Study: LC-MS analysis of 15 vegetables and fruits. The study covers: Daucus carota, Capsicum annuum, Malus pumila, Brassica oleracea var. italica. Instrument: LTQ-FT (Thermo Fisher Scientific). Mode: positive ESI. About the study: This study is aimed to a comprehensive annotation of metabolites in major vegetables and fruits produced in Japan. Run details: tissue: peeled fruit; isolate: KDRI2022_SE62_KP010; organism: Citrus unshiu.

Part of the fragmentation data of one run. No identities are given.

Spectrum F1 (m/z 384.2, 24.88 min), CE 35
strong (>30%): 131.9
medium (5-30%): 253.0 366.2 367.0
weak (<5%): 375.3

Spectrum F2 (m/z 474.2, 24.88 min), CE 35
strong (>30%): 312.0 324.8 456.4
medium (5-30%): 228.0 247.1 293.6 294.3 311.3 322.9 327.3 341.5 345.5 438.5 439.3 440.3 455.7 457.4 465.6

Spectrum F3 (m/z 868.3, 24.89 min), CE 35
strong (>30%): 254.9 322.8 454.6 586.6
medium (5-30%): 265.0 272.7 287.1 305.1 360.9 396.9 418.8 419.5 436.7 682.7 718.2 718.9 849.9
weak (<5%): 768.1

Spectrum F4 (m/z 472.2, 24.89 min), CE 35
strong (>30%): 357.3 422.5 454.4 455.1 463.3
medium (5-30%): 196.1 258.1 326.3 339.1 347.2 351.4 359.2 379.8 386.4 389.8 430.1 450.3 461.4

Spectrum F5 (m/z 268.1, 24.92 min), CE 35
strong (>30%): 135.9

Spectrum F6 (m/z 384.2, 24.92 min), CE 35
strong (>30%): 131.9
medium (5-30%): 253.2 366.2
weak (<5%): 367.1

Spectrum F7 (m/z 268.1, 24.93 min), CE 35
strong (>30%): 135.9 136.9

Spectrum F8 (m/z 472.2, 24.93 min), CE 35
strong (>30%): 357.3 363.4 454.5 463.6
medium (5-30%): 210.9 225.0 242.3 243.9 271.4 310.3 312.5 323.1 340.3 341.4 354.3 396.6 422.4 455.5

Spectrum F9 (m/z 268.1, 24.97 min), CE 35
strong (>30%): 135.9

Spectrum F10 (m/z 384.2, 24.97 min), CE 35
strong (>30%): 132.0
medium (5-30%): 366.3
weak (<5%): 253.1 375.7

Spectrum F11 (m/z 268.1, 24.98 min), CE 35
strong (>30%): 135.9 136.9

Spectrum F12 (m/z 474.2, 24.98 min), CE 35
strong (>30%): 294.1 312.0 324.9 456.2
medium (5-30%): 150.1 162.8 248.0 277.0 288.2 289.1 302.1 311.3 342.9 369.4 402.8 439.4 455.5 457.2
